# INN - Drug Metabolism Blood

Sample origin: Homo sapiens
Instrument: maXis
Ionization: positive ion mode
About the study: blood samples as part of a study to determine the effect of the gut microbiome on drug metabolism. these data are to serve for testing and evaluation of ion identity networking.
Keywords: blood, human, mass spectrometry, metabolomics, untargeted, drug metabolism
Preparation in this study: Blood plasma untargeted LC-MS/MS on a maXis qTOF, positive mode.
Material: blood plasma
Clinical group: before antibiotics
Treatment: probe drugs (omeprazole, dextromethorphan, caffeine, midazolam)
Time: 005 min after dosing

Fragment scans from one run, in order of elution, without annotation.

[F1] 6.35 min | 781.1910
100.9203 14
190.9957 12
221.1297 8
235.0139 15
273.9797 8
286.8183 9
288.8196 11
295.1085 9
355.0707 12
357.0201 10
372.1032 9
373.1061 12
374.1078 9
400.7410 13
424.7406 12
431.3203 9
432.0876 11
435.0634 13
483.8897 10
570.5832 9
613.3046 12
617.5101 10
700.4960 10
717.4001 9
738.3499 10
739.5322 10
761.2844 9
781.1945 100

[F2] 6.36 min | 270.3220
113.1302 48
186.2212 100
231.1386 35
254.1871 28
254.2537 29

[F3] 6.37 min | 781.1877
107.9658 3
157.1204 4
178.8213 3
184.0703 2
208.9146 3
223.0580 3
224.0660 4
275.1133 3
282.0545 3
297.0832 3
299.0652 5
334.2499 3
350.9792 3
357.0681 6
371.0969 8
372.1029 3
373.0983 7
400.9126 3
430.0922 3
433.0245 3
445.1298 4
455.0621 2
551.7952 3
624.6095 3
655.3884 3
709.0909 3
778.2354 3
781.1868 100

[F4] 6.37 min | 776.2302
223.0652 73
224.0654 15
226.0460 11
281.0517 21
285.0127 14
291.0565 12
299.0711 31
300.0738 13
301.0647 14
355.0722 95
356.0663 24
357.0661 18
359.0358 20
360.0266 37
371.1017 100
372.1065 25
426.3555 15
430.1034 13
445.1096 18
446.1285 14
475.8182 12
504.0765 16
504.1251 12
505.1065 12
519.1530 14
665.5486 15
734.0696 11
742.2075 12

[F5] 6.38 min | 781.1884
122.1025 4
167.0479 3
224.0640 7
225.0588 5
249.8657 4
268.9761 3
274.9300 3
284.8165 4
329.2591 4
342.0101 4
355.0625 3
371.1056 11
385.2845 3
419.0293 3
430.1104 6
431.0927 6
445.1358 3
446.1364 6
485.9108 4
504.1239 3
505.1070 3
556.6028 4
570.6434 3
647.6971 4
699.2737 3
778.0811 3
778.5733 4
781.1915 100

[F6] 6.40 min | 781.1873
80.9463 6
133.9814 6
204.9875 6
206.8958 6
216.9190 7
268.9822 7
289.9998 6
341.0223 6
350.2015 6
356.0649 10
357.0611 13
371.0980 11
372.1020 11
402.7347 8
429.0905 12
430.0942 14
444.9937 9
446.1201 12
447.1211 7
448.1202 9
516.9405 6
537.7687 6
542.0316 8
618.7334 6
763.1595 6
766.8443 11
767.7812 6
781.1870 100

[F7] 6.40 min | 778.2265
175.0512 40
223.0635 48
253.1400 39
274.8651 38
287.0038 40
297.0911 74
299.0639 40
337.1611 37
341.0121 39
355.0688 56
356.0646 76
357.0767 46
371.0976 57
374.1008 85
400.7321 51
429.0882 42
435.0639 40
445.1235 100
446.1198 40
447.0990 62
447.3466 39
526.3697 42
538.2692 49
550.6654 42
575.9791 49
580.3572 51
594.9720 37
734.0917 38

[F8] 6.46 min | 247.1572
80.9486 11
90.9501 5
123.0223 4
123.8603 3
123.9625 3
124.0436 4
124.0873 100
125.0885 15
137.9671 4
148.0857 4
162.9432 4
165.1145 6
189.1113 5
206.1416 6
221.1495 4
230.1364 7
231.8871 4

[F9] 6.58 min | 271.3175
168.1893 41
254.2438 19
271.3211 100

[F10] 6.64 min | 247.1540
80.9462 8
123.9642 3
124.0863 100
125.0893 10
206.1411 3

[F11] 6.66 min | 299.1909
80.9465 81
88.0729 100
154.0900 86
184.8919 68
238.1740 54

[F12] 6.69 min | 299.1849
102.9543 7
157.9588 7
172.9717 8
175.0304 7
195.1341 9
240.0160 9
251.8937 6
256.9637 11
285.7054 10
297.0967 5
299.1813 100

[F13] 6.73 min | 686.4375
80.9456 77
82.9449 38
107.9644 47
146.9391 69
177.0097 40
188.9047 38
190.8850 40
190.9044 54
191.9044 54
192.9024 60
200.8654 44
226.9517 81
227.1774 32
276.8749 50
284.8165 46
345.7693 40
386.1925 32
390.9526 68
394.8707 31
445.0060 39
478.6651 36
525.9280 47
530.6839 40
643.0510 47
683.4221 32
683.4622 47
683.9786 56
686.4396 100

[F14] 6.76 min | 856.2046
80.9486 17
109.1397 9
158.9685 10
187.9935 11
190.8994 11
218.9212 10
225.0415 11
226.9612 11
237.1106 13
256.8355 11
288.8341 10
356.8167 12
361.0378 15
373.0839 26
402.0458 9
403.7273 10
434.7811 10
445.1344 9
448.1271 9
468.7219 13
519.6893 11
526.7263 9
563.3817 12
684.4810 11
684.7838 11
745.6307 9
854.6967 12
856.2083 100

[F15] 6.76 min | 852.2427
186.8898 34
200.8631 33
206.8964 25
210.9917 33
281.0496 47
285.0061 29
295.9552 30
299.0676 52
300.0724 34
300.9861 26
308.8474 26
355.0718 100
356.0739 62
359.0485 45
360.0270 42
371.1091 41
372.1012 44
429.0937 27
431.0859 45
445.1169 50
447.1068 55
508.8598 26
522.1804 29
545.1575 41
697.2571 26
792.9802 35
806.3778 27
815.2659 28

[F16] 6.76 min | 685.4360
190.9022 8
210.8901 10
213.0174 10
213.9827 12
226.9480 11
264.8019 8
275.8783 7
323.0872 8
333.1638 9
342.7661 9
346.7873 8
352.8440 9
353.2602 9
356.9588 9
358.8140 10
389.9712 10
391.7655 10
408.8200 7
441.2164 10
474.6998 10
482.8121 12
545.8160 9
558.6686 10
568.9750 7
595.6222 8
683.3777 12
683.4357 7
685.4335 100

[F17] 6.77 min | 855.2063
107.9654 7
184.8881 7
223.0655 6
299.0730 8
299.1103 7
301.0573 8
341.0171 7
354.9052 8
355.0671 13
356.0732 11
357.0662 12
371.0232 6
371.1026 14
372.1060 11
373.0965 8
374.1030 9
417.9601 7
423.1119 7
429.0948 10
430.0912 15
447.1276 7
448.1248 8
468.7129 6
521.1327 10
526.7269 7
776.0784 6
851.2626 8
855.2059 100

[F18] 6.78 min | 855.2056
104.1045 5
175.0028 6
302.0621 6
355.0720 12
355.2377 7
356.0687 12
357.0753 12
358.0719 7
371.0956 9
372.1030 12
373.1187 6
400.8188 6
445.1195 8
446.1148 10
447.1222 13
451.8782 7
455.3370 6
493.2609 6
499.2302 6
512.7954 8
525.7081 6
555.0402 6
684.6989 6
695.4949 7
788.8610 6
853.2409 7
853.5834 6
855.2037 100

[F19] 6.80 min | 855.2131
238.1447 8
244.8489 10
262.9792 10
299.0679 13
315.1285 8
321.0428 11
321.1717 12
342.7729 13
355.0793 14
357.0669 14
359.0683 9
371.0985 23
373.0952 10
386.0383 9
422.8233 9
424.7377 10
430.0981 14
437.2143 13
445.1229 17
447.1388 10
479.7651 10
520.0184 10
550.9652 8
638.9147 9
683.0308 12
844.0560 12
852.2252 9
855.2062 100

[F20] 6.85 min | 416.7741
80.9469 100
82.9436 20
156.0159 8
158.9639 11
161.0191 8
177.0918 11
184.8904 7
188.9109 6
190.9030 9
191.0372 12
207.2111 8
233.8888 15
245.8273 7
251.1222 12
283.0290 9
284.8098 5
299.1142 11
352.7959 10
415.1970 10
415.2673 10

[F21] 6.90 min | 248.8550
80.9478 21
107.9667 16
124.0868 100
125.0905 14
165.1185 16
177.0529 8
187.9905 7
189.1067 8
230.1380 8

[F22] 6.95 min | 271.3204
82.9322 49
204.9947 23
254.2480 33
255.2663 23
268.2155 21
271.3235 100

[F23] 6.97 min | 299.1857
80.9450 5
90.9772 13
162.0509 8
184.8892 10
263.2386 6
299.1848 100

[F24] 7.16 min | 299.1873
82.0213 10
82.9422 8
159.1182 8
162.9969 9
184.8649 9
259.8959 5
299.1831 100

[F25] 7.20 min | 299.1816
82.9431 6
90.9757 21
107.9621 7
161.0216 8
162.9974 8
184.8912 32
253.1728 15
254.1842 8
257.1111 12
259.0951 7
297.2293 7
299.1848 100

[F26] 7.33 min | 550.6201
90.9743 25
107.9655 23
123.9458 38
176.9295 20
218.9184 26
239.9156 25
242.9239 25
255.9024 24
274.9125 23
276.9647 26
280.8959 45
282.8882 23
298.3462 100
298.8663 27
300.8130 24
300.9977 42
304.9633 24
310.9310 22
324.1397 23
356.7241 21
383.0050 27
394.8507 27
399.1096 23
414.7954 32
438.9096 27
459.3298 24
509.4100 23
547.3633 35

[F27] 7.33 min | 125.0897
84.9598 98
102.9674 27
125.0864 100

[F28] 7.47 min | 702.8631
90.9763 27
155.9974 8
158.9627 46
179.9737 9
184.8879 13
197.0460 15
211.0910 11
216.9210 7
226.9511 87
228.9514 8
244.9613 10
288.9279 9
291.8975 16
294.8583 12
362.9276 13
364.9279 9
390.8339 9
396.8311 8
422.8770 8
430.9191 100
431.9234 20
432.8541 21
498.8411 10
498.8984 37
566.8817 11
607.3029 8
613.7138 9
693.7294 8

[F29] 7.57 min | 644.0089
84.9603 8
89.0633 10
150.9445 6
170.9241 7
206.9291 7
215.7883 7
219.8689 6
222.9424 8
251.0810 4
274.7882 5
276.7913 9
366.8137 11
449.8481 7
451.7238 5
518.6730 9
526.7242 8
544.6595 4
553.6594 6
568.2057 9
574.0203 8
576.1942 7
576.5868 9
593.1753 8
605.1293 13
644.0159 100

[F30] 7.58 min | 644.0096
204.9303 5
246.8325 6
287.8097 6
414.9087 4
459.7148 5
474.8177 4
537.7400 6
551.8224 15
563.1894 7
573.0023 10
580.2318 9
593.6449 4
611.1934 14
629.3449 4
644.0105 100

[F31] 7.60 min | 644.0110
183.0095 3
246.8845 4
252.8325 3
264.8750 3
320.8175 5
382.7659 6
517.7108 5
543.6786 6
556.9489 4
557.7013 5
565.6573 3
582.6735 8
623.9345 3
644.0099 100
